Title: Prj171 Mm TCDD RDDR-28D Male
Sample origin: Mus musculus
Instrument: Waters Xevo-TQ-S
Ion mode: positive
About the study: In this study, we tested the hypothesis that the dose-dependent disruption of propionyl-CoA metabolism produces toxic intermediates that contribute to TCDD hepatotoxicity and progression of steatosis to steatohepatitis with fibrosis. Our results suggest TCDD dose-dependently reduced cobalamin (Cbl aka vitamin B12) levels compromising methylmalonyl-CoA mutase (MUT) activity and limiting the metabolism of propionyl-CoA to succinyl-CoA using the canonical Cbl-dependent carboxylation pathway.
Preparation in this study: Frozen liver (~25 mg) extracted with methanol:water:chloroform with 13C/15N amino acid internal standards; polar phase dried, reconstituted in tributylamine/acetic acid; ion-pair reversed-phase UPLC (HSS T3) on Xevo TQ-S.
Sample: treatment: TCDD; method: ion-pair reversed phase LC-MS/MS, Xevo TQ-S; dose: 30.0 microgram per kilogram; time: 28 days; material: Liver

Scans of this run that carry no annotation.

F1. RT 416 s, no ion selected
peaks = [(150.1000, 1.00), (156.1000, 0.37), (194.0000, 0.05)]

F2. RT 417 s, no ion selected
peaks = [(150.1000, 1.00), (156.1000, 0.32), (194.0000, 0.05), (208.0000, 0.02)]

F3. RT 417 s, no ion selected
peaks = [(150.1000, 1.00), (156.1000, 0.36), (194.0000, 0.04), (208.0000, 0.03)]

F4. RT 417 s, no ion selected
peaks = [(150.1000, 1.00), (156.1000, 0.37), (194.0000, 0.06), (208.0000, 0.03)]

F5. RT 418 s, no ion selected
peaks = [(150.1000, 1.00), (156.1000, 0.33), (194.0000, 0.06), (208.0000, 0.03)]

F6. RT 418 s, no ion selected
peaks = [(150.1000, 1.00), (156.1000, 0.38), (194.0000, 0.07), (208.0000, 0.02)]

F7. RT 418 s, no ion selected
peaks = [(150.1000, 1.00), (156.1000, 0.35), (194.0000, 0.07)]

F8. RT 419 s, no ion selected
peaks = [(150.1000, 1.00), (156.1000, 0.33), (194.0000, 0.07)]

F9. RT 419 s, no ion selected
peaks = [(150.1000, 1.00), (156.1000, 0.33), (194.0000, 0.06)]

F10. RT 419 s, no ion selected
peaks = [(150.1000, 1.00), (156.1000, 0.37), (194.0000, 0.07)]

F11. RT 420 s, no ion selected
peaks = [(150.1000, 1.00), (156.1000, 0.31), (194.0000, 0.06)]

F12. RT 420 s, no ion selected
peaks = [(150.1000, 1.00), (156.1000, 0.30), (194.0000, 0.07)]
